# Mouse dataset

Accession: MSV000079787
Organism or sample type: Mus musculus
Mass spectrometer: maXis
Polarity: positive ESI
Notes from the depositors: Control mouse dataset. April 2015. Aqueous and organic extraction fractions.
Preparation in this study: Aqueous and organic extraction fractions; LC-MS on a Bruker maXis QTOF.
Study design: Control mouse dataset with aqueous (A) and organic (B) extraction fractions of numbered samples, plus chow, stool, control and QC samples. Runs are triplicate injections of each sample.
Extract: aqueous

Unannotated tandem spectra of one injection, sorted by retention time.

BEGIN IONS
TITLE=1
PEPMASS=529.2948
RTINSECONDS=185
129.1024 100
136.0743 35
141.1029 54
147.1102 36
155.0812 35
169.0963 42
169.1330 54
173.0917 37
201.1243 44
216.0961 44
END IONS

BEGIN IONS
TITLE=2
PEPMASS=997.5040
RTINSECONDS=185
298.1378 14
342.1286 44
360.1391 21
413.1696 35
431.1733 19
541.2592 17
782.4214 19
782.9236 17
855.4866 13
997.5097 100
END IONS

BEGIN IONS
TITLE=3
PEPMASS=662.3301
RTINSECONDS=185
102.0534 100
129.1022 65
141.1006 44
184.1059 50
185.0914 77
188.0687 55
195.0757 56
213.0869 60
241.0809 51
342.1272 46
END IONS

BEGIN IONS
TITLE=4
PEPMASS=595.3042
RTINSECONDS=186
129.1026 100
136.0793 44
159.0777 42
175.1195 50
187.1094 54
215.1372 42
244.0932 40
244.1656 78
319.1661 42
400.2220 40
END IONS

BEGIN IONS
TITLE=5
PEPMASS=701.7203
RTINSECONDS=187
141.1016 31
169.0965 90
195.0751 20
213.0872 34
240.1339 100
241.0814 41
342.1298 97
343.1308 18
360.1406 31
413.1649 56
END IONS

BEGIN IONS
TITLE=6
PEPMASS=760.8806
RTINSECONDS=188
169.0965 23
203.1049 29
240.1329 37
342.1294 100
343.1384 31
413.1668 40
444.2438 34
545.7958 34
546.3083 26
612.3326 30
END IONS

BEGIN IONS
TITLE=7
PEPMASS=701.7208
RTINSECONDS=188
141.1025 46
169.0966 77
213.0870 34
240.1346 85
241.0808 46
311.1707 22
324.1202 21
342.1281 100
408.2228 21
413.1656 33
END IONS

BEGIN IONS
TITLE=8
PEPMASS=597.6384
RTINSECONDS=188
102.0530 33
129.1022 100
146.0620 48
174.0573 80
175.1192 41
226.1174 33
303.0985 95
319.1702 65
582.2963 54
582.7964 47
END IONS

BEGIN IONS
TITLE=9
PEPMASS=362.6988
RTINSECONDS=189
103.0499 32
110.0698 71
120.0811 100
129.1006 57
143.1188 35
147.1119 55
175.1162 37
183.1196 32
189.0883 47
229.1546 35
END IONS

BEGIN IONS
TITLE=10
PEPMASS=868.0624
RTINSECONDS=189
183.1473 32
185.0906 41
213.0880 100
244.0925 34
245.0741 37
326.1745 43
454.2286 34
843.4131 57
844.4133 56
868.0550 71
END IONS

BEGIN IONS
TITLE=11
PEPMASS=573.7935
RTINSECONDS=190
129.1023 100
146.0619 56
226.1189 45
240.1346 66
243.1181 38
244.1279 39
257.1593 75
258.1460 56
357.1760 43
573.7972 41
END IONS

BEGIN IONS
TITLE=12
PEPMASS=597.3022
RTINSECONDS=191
102.0544 32
120.0785 28
129.1029 100
136.0754 33
146.0644 30
174.0571 70
229.1517 33
319.1703 69
573.7762 29
582.2941 74
END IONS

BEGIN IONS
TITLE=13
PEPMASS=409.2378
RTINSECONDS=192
110.0699 58
120.0798 67
129.1031 87
130.0863 50
136.0755 100
159.0894 48
171.0738 46
189.0861 46
237.1195 41
286.1399 49
END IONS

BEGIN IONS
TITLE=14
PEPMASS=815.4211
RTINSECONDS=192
241.0828 51
286.1402 56
300.1595 39
342.1276 61
357.1780 100
371.1908 43
413.1659 39
442.2624 43
726.3696 52
815.4189 74
END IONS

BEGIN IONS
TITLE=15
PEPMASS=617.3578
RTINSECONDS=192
129.1013 17
173.1243 17
215.1406 20
243.1351 19
253.1698 18
331.9491 20
455.9866 26
540.0107 44
558.0143 23
617.3619 100
END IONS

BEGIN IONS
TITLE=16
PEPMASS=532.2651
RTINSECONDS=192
110.0697 100
120.0796 75
129.1009 77
158.0913 49
173.1276 45
186.0890 58
201.1249 35
268.1339 36
283.1379 37
411.2047 51
END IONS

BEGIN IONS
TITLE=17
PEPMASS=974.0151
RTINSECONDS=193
169.0963 29
240.1336 44
342.1294 87
360.1392 29
413.1653 100
431.1754 73
599.2685 26
758.4383 28
758.9349 33
974.0125 73
END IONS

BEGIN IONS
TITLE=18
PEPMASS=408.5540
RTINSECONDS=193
102.0536 21
110.0708 39
120.0798 27
129.1017 77
130.0856 23
136.0751 100
147.1139 19
201.1220 22
237.1225 29
245.0761 25
END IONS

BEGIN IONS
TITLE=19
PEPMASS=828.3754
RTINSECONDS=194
129.1051 14
173.0539 16
302.0982 100
384.1863 13
385.1970 11
401.1635 32
472.2350 12
500.2394 13
569.2485 11
825.3909 12
END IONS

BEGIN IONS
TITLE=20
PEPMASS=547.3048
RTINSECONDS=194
136.0766 63
157.1333 72
185.1262 47
215.1354 51
228.0958 100
229.0965 45
246.1076 74
251.0996 42
313.1869 66
341.1822 44
END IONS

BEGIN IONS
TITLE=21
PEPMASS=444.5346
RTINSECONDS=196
120.0802 57
129.1021 100
130.0842 30
136.0754 92
147.1135 22
203.1181 24
240.1332 42
251.1192 26
258.1456 44
276.1546 23
END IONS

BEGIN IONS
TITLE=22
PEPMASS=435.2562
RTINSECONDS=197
129.1012 33
147.1118 23
185.1639 100
199.1074 81
204.1338 62
227.1025 90
301.1503 32
318.1762 45
329.1815 39
431.2591 29
END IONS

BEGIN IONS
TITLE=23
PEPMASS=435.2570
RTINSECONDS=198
129.1015 52
147.1121 39
185.1637 92
199.1078 88
204.1334 89
227.1012 100
301.1495 36
318.1772 49
329.1810 36
431.2583 37
END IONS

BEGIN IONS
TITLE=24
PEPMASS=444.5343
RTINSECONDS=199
102.0529 36
110.0698 47
120.0799 61
129.1023 100
136.0750 77
159.0899 50
177.1018 48
182.0809 34
185.0578 37
242.1464 49
END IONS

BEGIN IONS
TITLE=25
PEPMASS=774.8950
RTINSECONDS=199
169.0968 35
240.1331 38
316.1169 21
342.1293 100
360.1389 26
413.1668 53
431.1754 25
472.2733 46
559.8095 22
640.3683 33
END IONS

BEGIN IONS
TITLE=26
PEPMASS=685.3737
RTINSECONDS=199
129.0653 36
200.1025 100
200.1389 30
217.1292 37
226.0797 34
328.1593 37
339.1713 29
425.1771 38
538.2634 43
555.2856 45
END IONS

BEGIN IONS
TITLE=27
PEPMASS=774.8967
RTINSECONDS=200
169.0954 44
213.0881 34
240.1341 41
259.0937 27
342.1287 100
360.1408 44
413.1656 49
472.2786 27
559.8083 26
640.3622 33
END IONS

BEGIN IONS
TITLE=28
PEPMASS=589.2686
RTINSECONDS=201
110.0717 10
129.1010 9
136.0740 8
157.1326 100
158.1377 7
185.1278 44
199.1059 7
272.1706 9
306.0973 7
497.2088 7
END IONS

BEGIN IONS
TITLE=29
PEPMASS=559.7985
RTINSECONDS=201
129.1014 100
175.1169 45
185.0900 55
187.0710 44
187.1440 37
199.1799 95
201.1240 60
215.1371 57
227.1760 54
229.1181 45
END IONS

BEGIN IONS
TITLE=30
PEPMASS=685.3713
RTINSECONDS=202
101.0696 51
110.0727 52
136.0762 71
155.0836 72
200.1000 97
243.1119 62
356.1960 52
425.1814 61
485.2404 66
622.0280 100
END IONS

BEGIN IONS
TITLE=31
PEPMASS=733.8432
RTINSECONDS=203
147.1100 13
187.0723 15
227.0671 43
245.0773 36
288.1168 35
316.1133 100
317.1168 19
349.2090 20
387.1511 85
388.1562 13
END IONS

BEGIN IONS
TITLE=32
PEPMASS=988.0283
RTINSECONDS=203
240.1325 59
241.0813 21
342.1288 75
360.1396 33
413.1661 72
431.1775 61
599.2637 21
772.4408 31
772.9404 25
988.0309 100
END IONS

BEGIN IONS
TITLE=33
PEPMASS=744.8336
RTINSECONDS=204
129.1012 40
227.0677 34
248.1582 41
316.1096 38
349.2127 32
350.1080 28
387.1482 44
432.1981 26
697.2992 26
744.8359 100
END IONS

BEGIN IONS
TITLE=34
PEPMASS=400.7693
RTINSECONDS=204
112.0866 55
129.1015 61
130.0848 45
136.0749 30
147.1119 46
155.0821 41
169.1059 57
197.1042 61
299.2165 100
327.2101 58
END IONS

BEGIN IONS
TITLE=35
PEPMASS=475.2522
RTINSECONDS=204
110.0721 46
129.1013 80
130.0850 44
186.1219 38
187.1414 47
196.1445 100
197.1279 77
224.1400 37
278.1520 60
284.1584 37
END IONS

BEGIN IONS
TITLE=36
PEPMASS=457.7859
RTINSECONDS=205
110.0712 66
129.1017 93
130.0842 55
140.0724 100
201.1240 59
215.1400 58
228.1365 63
256.1626 53
260.1923 72
294.1445 62
END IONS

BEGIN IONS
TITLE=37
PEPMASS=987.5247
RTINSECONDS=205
169.0951 24
240.1347 43
311.1717 21
342.1275 60
343.2354 21
360.1405 59
413.1624 95
431.1727 49
772.9486 40
987.5259 100
END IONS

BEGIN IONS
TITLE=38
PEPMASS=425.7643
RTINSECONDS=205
110.0709 100
129.1018 38
136.0736 48
175.1184 51
201.1216 27
214.1548 33
215.1394 43
223.1562 42
242.1509 36
251.1477 36
END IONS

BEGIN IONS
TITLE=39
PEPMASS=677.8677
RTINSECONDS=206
157.1330 99
185.1270 100
186.0871 96
201.1207 35
260.1953 35
283.1019 44
313.1516 38
362.1341 54
484.2480 44
513.2292 42
END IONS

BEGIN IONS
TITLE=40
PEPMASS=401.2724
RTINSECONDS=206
110.0701 84
120.0794 39
129.1011 81
136.0741 84
143.1164 100
169.1050 44
171.1127 71
173.1258 39
185.1624 48
299.2174 38
END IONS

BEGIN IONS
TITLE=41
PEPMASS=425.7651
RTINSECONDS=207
110.0707 100
120.0797 49
129.1007 68
136.0763 51
158.0924 30
175.1170 45
178.1319 43
225.1199 35
229.1504 33
242.1461 44
END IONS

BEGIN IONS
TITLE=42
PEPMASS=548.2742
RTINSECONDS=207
110.0714 76
129.1014 100
143.1174 55
155.0809 51
173.1300 50
187.1068 78
187.1447 70
195.1106 45
201.1188 33
229.1507 42
END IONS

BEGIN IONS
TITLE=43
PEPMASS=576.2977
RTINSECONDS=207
101.0675 35
102.0555 50
110.0714 33
112.0847 36
120.0800 39
129.1012 100
136.0760 72
196.1435 52
197.1280 41
213.0872 43
END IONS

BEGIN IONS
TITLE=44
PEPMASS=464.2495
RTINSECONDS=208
120.0802 84
129.1014 59
136.0731 58
169.1327 88
173.1302 48
175.1193 100
185.0565 49
202.0847 81
219.1338 61
230.0741 85
END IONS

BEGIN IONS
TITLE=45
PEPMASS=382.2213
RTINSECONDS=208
110.0717 49
120.0796 57
129.1017 100
130.0842 32
136.0755 30
140.0690 33
158.0918 35
186.0889 26
215.1371 39
226.1181 27
END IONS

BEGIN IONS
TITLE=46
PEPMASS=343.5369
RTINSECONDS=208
103.0523 26
110.0695 20
120.0797 100
136.0754 18
140.0790 21
157.0968 22
173.1293 39
175.1179 19
255.1435 35
272.1726 23
END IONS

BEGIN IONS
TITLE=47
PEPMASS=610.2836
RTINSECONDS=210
110.0703 38
120.0809 33
121.0833 41
129.1024 64
136.0741 35
175.1199 67
201.1231 100
229.1195 52
252.1332 29
369.1424 34
END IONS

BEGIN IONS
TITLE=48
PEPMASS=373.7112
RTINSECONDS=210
120.0791 24
129.1027 29
130.0652 24
130.0879 21
132.0799 27
147.1113 23
159.0910 100
175.1190 27
197.1286 25
204.1331 50
END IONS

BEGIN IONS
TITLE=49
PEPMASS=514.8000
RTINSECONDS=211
120.0808 56
129.1004 57
157.0969 33
172.1106 33
175.1200 33
185.0924 67
272.1707 36
441.2685 90
441.7706 45
514.7995 100
END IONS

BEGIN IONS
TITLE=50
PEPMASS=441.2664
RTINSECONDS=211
110.0706 100
120.0801 95
129.1008 75
136.0745 94
143.1163 47
173.1280 46
197.1249 52
201.1203 43
227.1122 35
268.1446 43
END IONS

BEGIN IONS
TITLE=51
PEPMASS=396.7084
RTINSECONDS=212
104.0517 50
129.1021 27
130.0857 30
143.1178 100
147.1122 41
171.1115 55
186.1228 72
228.1344 34
278.1537 46
285.1552 83
END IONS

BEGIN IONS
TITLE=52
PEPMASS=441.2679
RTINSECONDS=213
110.0708 90
120.0801 96
129.1009 100
136.0758 90
159.0897 50
173.0880 47
229.1553 76
255.1059 46
272.1696 47
344.1890 54
END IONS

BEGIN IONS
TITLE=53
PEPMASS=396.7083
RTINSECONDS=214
104.0518 40
129.1015 44
130.0859 39
143.1170 100
147.1122 58
169.0976 24
171.1116 49
186.1230 43
278.1509 60
285.1569 60
END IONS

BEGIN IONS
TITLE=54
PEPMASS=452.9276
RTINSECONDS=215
110.0708 50
120.0813 52
129.1013 56
189.0865 57
215.1405 39
217.0815 82
248.1587 74
330.1691 47
374.2006 100
375.2075 31
END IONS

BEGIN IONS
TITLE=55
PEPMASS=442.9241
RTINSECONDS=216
110.0708 30
129.1009 56
147.1119 31
189.0864 55
215.1355 31
217.0811 94
248.1589 52
330.1628 33
344.1912 100
441.2439 30
END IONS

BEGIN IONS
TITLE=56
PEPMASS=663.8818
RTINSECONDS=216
110.0684 46
129.1025 85
143.1181 38
147.1104 37
157.0934 33
201.1246 35
248.1601 66
622.0220 67
662.3345 41
663.8763 100
END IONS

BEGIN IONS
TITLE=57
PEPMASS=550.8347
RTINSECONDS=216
110.0695 100
129.1013 72
130.0844 59
136.0752 57
147.1122 93
171.0717 51
173.1271 62
175.1148 48
187.0733 48
266.1168 54
END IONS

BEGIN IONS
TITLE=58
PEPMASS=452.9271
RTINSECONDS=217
120.0783 76
129.1024 100
141.1018 54
147.1131 62
169.1328 75
197.1289 54
217.0832 63
230.1474 57
248.1601 59
374.2042 100
END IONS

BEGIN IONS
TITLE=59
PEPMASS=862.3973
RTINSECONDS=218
290.1202 60
462.1646 33
487.2120 38
545.1957 38
563.2159 57
648.2894 34
658.2883 65
676.2936 100
677.3029 47
862.3970 54
END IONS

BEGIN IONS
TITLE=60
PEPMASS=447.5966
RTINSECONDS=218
129.1028 42
147.1116 29
169.1333 40
189.0876 34
215.1393 36
217.0827 69
217.1359 41
248.1598 41
330.1640 29
358.2087 100
END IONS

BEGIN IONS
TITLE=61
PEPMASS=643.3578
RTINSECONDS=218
110.0701 46
129.1013 100
157.1001 47
169.0984 75
187.1078 45
199.1812 47
201.1251 55
213.1568 58
272.1653 54
402.2234 47
END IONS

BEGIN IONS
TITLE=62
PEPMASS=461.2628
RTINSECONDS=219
129.1015 56
143.1170 30
175.1190 100
197.1648 28
212.1031 33
243.1339 28
257.1588 30
280.1654 27
345.2235 83
456.2539 32
END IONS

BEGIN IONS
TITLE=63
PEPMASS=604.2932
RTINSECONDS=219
129.1012 35
147.1129 14
157.1332 100
185.1282 99
185.1641 48
250.1221 40
284.1956 39
414.1269 16
438.1848 28
582.2401 21
END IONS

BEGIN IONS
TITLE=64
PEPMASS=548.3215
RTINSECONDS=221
120.0798 41
129.0667 36
129.1017 68
175.1203 50
199.1795 100
231.0955 40
240.0970 36
244.1301 37
244.1639 71
325.1870 46
END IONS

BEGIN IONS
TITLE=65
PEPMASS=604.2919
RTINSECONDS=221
110.0702 48
120.0802 39
129.1017 49
136.0746 33
157.1336 94
185.1273 100
187.1425 36
227.0994 32
229.1174 36
250.1189 50
END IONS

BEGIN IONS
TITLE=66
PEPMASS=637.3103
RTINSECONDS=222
129.1015 100
213.0861 41
226.1192 35
234.1441 21
244.1287 30
344.1271 13
415.1664 13
544.2054 15
585.2449 13
637.3102 35
END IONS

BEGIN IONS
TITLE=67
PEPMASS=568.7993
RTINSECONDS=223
120.0792 63
129.1012 100
130.0870 47
136.0760 47
159.0749 46
159.0916 53
185.0913 50
187.0722 62
187.1429 52
226.1174 79
END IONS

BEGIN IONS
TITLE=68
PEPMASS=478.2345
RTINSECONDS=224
129.1011 100
136.0739 17
201.0846 17
201.1217 17
209.0898 19
213.0857 39
215.1388 21
226.1189 31
234.1411 21
244.1279 24
END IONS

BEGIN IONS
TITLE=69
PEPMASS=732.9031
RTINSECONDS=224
129.1022 25
130.0850 29
147.1124 38
187.1441 73
197.1288 30
215.1378 51
310.2138 26
312.1202 20
569.2933 24
732.9041 100
END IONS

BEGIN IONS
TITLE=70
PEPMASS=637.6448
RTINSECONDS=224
120.0818 30
129.1018 100
187.1468 23
209.0946 19
213.0867 35
226.1163 29
240.1316 22
244.1287 38
544.2079 19
585.2551 20
END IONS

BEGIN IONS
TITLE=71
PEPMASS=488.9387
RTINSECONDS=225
119.0821 26
120.0792 33
129.1021 39
136.0750 23
142.1219 42
147.1113 25
169.1331 21
187.1435 100
215.1384 39
226.1189 25
END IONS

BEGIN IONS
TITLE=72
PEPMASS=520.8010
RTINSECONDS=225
127.0860 100
129.1019 23
136.0753 35
155.0812 96
169.1323 39
197.1285 46
217.0829 46
284.1579 24
330.1658 28
413.2008 42
END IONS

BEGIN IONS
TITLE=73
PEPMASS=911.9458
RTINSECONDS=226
215.1383 14
227.0651 37
260.1948 14
288.1183 21
316.1118 100
317.1153 15
387.1509 88
388.1508 23
486.2193 28
911.9482 80
END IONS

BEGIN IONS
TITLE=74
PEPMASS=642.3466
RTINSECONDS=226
110.0697 78
120.0806 64
129.1011 72
136.0754 66
185.1278 71
197.0894 100
226.1206 62
240.1321 67
371.1513 84
642.3451 66
END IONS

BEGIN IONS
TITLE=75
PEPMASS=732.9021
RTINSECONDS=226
147.1116 42
173.1256 45
187.1437 57
197.1281 45
201.1229 54
215.1382 100
229.1180 39
310.2166 64
625.8519 42
732.9006 85
END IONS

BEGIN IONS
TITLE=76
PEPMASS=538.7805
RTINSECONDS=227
120.0803 15
129.1021 100
147.1124 19
185.0914 12
213.0862 20
215.1380 24
216.1344 13
226.1188 28
240.1335 22
244.1289 20
END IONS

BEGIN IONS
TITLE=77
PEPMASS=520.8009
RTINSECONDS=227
120.0802 39
127.0856 100
129.1024 38
136.0755 57
155.0810 80
169.1331 56
185.1641 34
201.1224 56
217.0810 42
413.2014 53
END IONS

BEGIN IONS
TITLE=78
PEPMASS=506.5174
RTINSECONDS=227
110.0704 42
120.0799 53
129.0999 39
136.0750 100
137.0793 28
159.0909 48
197.1255 29
201.1213 29
212.1027 37
239.1095 29
END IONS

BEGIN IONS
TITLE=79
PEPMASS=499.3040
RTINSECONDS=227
110.0690 19
129.1030 42
136.0763 24
147.1092 20
169.1334 100
183.1488 19
197.1285 61
197.1646 22
272.1623 48
368.1914 18
END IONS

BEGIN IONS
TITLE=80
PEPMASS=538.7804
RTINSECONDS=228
120.0805 17
129.1017 100
130.0854 12
147.1126 10
213.0882 18
215.1384 20
226.1173 25
240.1341 20
244.1276 17
344.1262 10
END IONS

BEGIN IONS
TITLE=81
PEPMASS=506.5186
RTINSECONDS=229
110.0717 52
120.0805 42
129.1012 86
136.0747 100
141.1022 40
159.0922 43
169.0980 39
187.1055 37
199.1807 36
201.1249 41
END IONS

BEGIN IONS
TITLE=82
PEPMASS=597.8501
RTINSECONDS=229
129.1020 57
183.1484 53
200.1384 81
211.1418 68
325.1843 60
330.6956 70
379.2217 100
379.7212 60
466.2765 57
563.3307 55
END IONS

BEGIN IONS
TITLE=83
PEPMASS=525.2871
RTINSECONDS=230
129.1019 100
154.0967 21
155.0823 45
172.1071 23
173.1272 37
182.0917 23
187.1057 26
204.1336 50
283.1378 19
332.2272 36
END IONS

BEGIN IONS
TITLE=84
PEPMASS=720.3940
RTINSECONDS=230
101.0693 49
129.1017 39
159.1133 69
169.0969 59
226.1169 100
244.1264 41
297.1566 43
396.2228 39
718.3728 42
720.3954 77
END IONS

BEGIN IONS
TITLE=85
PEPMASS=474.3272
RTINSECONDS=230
110.0703 100
120.0802 86
129.1013 76
147.1124 51
157.0990 44
159.0891 39
183.1467 39
215.1376 45
228.1354 40
243.1344 46
END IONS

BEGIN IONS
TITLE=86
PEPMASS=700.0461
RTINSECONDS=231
129.1004 100
136.0740 48
185.1285 40
215.1380 40
272.1276 42
300.1546 68
337.1871 40
413.2344 47
484.2738 41
694.3672 41
END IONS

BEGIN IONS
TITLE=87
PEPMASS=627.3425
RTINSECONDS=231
120.0780 24
129.1003 23
136.0754 26
175.1181 32
201.1229 31
212.1040 35
215.1378 100
243.1330 73
473.2797 29
624.0295 45
END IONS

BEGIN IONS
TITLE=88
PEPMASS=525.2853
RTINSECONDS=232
110.0702 61
129.1024 87
130.1050 33
136.0747 44
141.1044 28
155.0823 32
173.1297 100
183.1133 44
200.1386 32
204.1325 32
END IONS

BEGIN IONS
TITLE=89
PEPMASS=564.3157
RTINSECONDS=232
129.1020 51
147.1126 31
169.1343 59
197.1285 36
217.0800 36
248.1577 38
413.2003 63
492.2878 100
492.7915 60
526.2832 44
END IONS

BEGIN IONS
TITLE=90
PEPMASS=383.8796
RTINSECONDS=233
120.0803 42
141.1010 13
156.1012 26
157.1328 23
175.1183 11
201.1230 100
235.1074 46
263.1021 17
286.1863 12
347.2027 12
END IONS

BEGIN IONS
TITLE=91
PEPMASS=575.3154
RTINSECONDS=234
120.0803 23
157.1329 100
185.1276 37
201.1231 49
215.1377 27
229.1175 26
300.1533 47
344.1451 23
475.2949 30
575.3113 23
END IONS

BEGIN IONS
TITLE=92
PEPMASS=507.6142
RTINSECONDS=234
102.0539 38
110.0699 85
129.1013 89
136.0747 100
159.0909 64
187.1435 63
195.1113 36
196.1438 52
204.1341 86
215.1391 49
END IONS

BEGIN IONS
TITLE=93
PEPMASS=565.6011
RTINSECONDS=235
129.1018 100
147.1120 14
185.0906 13
213.0863 24
226.1168 27
240.1331 25
244.1291 19
262.1394 20
344.1249 15
409.2088 16
END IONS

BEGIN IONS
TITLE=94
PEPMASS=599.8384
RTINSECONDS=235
127.0866 32
141.1012 46
169.0965 100
201.1229 38
203.1381 34
282.1783 46
326.1708 45
371.2283 53
397.2044 42
492.2884 36
END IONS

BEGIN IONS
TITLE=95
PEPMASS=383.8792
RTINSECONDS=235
120.0789 44
141.1017 20
156.1003 25
157.1327 32
183.1131 15
201.1225 100
202.1251 16
235.1075 41
263.1012 21
347.2024 17
END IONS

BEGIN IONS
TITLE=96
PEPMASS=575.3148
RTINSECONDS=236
110.0709 37
129.1015 41
157.1326 95
185.1281 45
199.1777 63
201.1236 100
215.1386 50
229.1171 61
235.1049 37
344.1505 41
END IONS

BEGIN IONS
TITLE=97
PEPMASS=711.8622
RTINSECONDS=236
185.1642 46
213.1585 15
229.1539 100
230.1571 15
252.1082 6
328.1829 10
351.1786 7
353.1553 7
452.2253 7
548.2573 6
END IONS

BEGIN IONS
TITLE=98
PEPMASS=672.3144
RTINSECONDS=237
120.0803 100
121.0828 13
129.1015 27
136.0751 21
159.0906 37
173.1274 17
201.1223 15
235.1116 13
263.1025 29
672.3163 30
END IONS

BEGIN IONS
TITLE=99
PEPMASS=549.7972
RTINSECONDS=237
110.0710 48
120.0796 63
129.1010 58
136.0737 40
141.1010 39
159.0918 96
201.1226 100
212.1015 67
229.1158 46
326.1464 84
END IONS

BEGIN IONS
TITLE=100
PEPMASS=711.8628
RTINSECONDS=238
110.0704 13
136.0783 12
183.1494 10
185.1645 45
201.1203 9
213.1584 21
226.1156 9
229.1533 100
351.1804 11
353.1620 9
END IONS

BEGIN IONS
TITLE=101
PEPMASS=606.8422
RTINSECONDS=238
110.0718 60
129.1025 58
147.1122 41
155.0808 100
169.1345 55
248.1623 40
413.1989 44
492.2908 66
492.7888 56
526.2847 45
END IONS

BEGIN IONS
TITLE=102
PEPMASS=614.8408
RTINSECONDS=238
129.1023 100
130.0814 52
169.1317 76
171.0727 57
215.1407 64
217.0793 60
233.1484 71
252.1357 67
368.7087 65
442.2288 51
END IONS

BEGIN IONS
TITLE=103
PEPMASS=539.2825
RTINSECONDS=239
120.0798 50
129.1025 54
132.1020 45
173.1288 31
187.1438 55
197.1263 56
203.0639 32
215.1400 34
243.1331 100
300.1532 31
END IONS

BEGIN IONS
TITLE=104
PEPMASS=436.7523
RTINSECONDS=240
110.0714 26
120.0806 100
129.0985 34
147.0421 42
157.0969 41
173.1284 52
185.0919 41
201.1236 44
204.1008 26
428.2599 42
END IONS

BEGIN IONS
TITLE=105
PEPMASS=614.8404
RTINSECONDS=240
110.0732 60
120.0656 84
129.1022 100
159.0893 68
169.1301 67
189.0865 58
199.1826 95
201.1221 93
215.1432 61
233.1501 95
END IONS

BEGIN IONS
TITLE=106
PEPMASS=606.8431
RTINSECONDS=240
127.0877 71
129.1020 94
136.0759 55
145.0981 87
155.0810 95
159.0895 84
201.1262 55
228.1331 100
233.1504 78
252.1341 56
END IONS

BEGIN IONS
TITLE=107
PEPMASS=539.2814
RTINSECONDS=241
110.0708 88
120.0790 66
129.1008 100
136.0757 59
187.1093 52
197.1286 43
213.0918 39
215.1390 37
243.1367 60
317.1010 43
END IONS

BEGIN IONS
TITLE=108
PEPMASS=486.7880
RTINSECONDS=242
110.0695 48
129.1021 100
140.0703 98
147.1128 95
157.1331 53
184.1080 55
185.1281 70
201.0858 71
246.1802 52
314.1694 50
END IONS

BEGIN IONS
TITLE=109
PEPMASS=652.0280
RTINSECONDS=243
129.1016 66
136.0748 59
143.1172 46
147.1116 33
181.0960 34
199.1053 47
201.1207 48
230.0762 46
244.1628 31
327.1269 100
END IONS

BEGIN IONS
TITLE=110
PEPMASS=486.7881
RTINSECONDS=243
110.0722 60
120.0791 52
129.1018 95
130.0850 77
136.0745 98
140.0677 50
147.1121 61
184.1066 48
185.1264 43
187.1060 100
END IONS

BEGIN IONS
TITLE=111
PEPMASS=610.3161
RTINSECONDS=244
118.0836 41
120.0797 45
129.1011 100
136.0747 54
183.1098 40
187.1072 43
200.1384 47
212.0998 43
228.1346 41
585.3199 48
END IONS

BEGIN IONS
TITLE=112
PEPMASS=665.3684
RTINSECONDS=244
129.1029 65
136.0759 46
143.1198 44
159.0756 39
173.1300 45
201.1222 78
215.1356 83
229.1190 70
286.1206 44
622.0296 100
END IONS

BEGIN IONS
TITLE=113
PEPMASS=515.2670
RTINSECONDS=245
110.0697 84
129.1021 98
136.0751 67
147.1123 59
159.0909 68
173.1276 59
187.1069 100
196.1453 74
215.1398 59
231.1237 63
END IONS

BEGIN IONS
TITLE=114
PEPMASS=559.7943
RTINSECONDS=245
110.0714 90
120.0805 49
129.1011 100
136.0748 55
159.0889 53
173.1266 51
183.1490 81
200.1419 50
213.0879 62
448.7426 57
END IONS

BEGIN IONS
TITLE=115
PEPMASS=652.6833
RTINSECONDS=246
120.0780 50
129.1024 94
143.1179 79
171.1133 48
197.1631 62
201.1236 56
244.1632 100
329.1793 52
358.2034 68
584.3442 72
END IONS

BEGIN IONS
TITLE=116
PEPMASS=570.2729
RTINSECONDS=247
120.0798 49
129.1012 100
132.1005 29
136.0744 55
173.1258 28
183.1111 27
183.1483 32
197.1271 31
213.0852 31
215.1398 31
END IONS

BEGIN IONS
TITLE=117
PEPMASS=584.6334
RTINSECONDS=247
110.0714 98
120.0802 46
129.1013 83
136.0764 100
157.0948 44
173.1267 96
197.1282 57
201.1224 76
518.7692 92
519.2681 45
END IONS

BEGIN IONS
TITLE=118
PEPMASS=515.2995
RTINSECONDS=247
129.1013 26
158.0929 29
175.1188 53
185.1647 100
215.1371 36
217.0821 36
229.1215 28
245.0757 42
358.1606 28
460.2927 30
END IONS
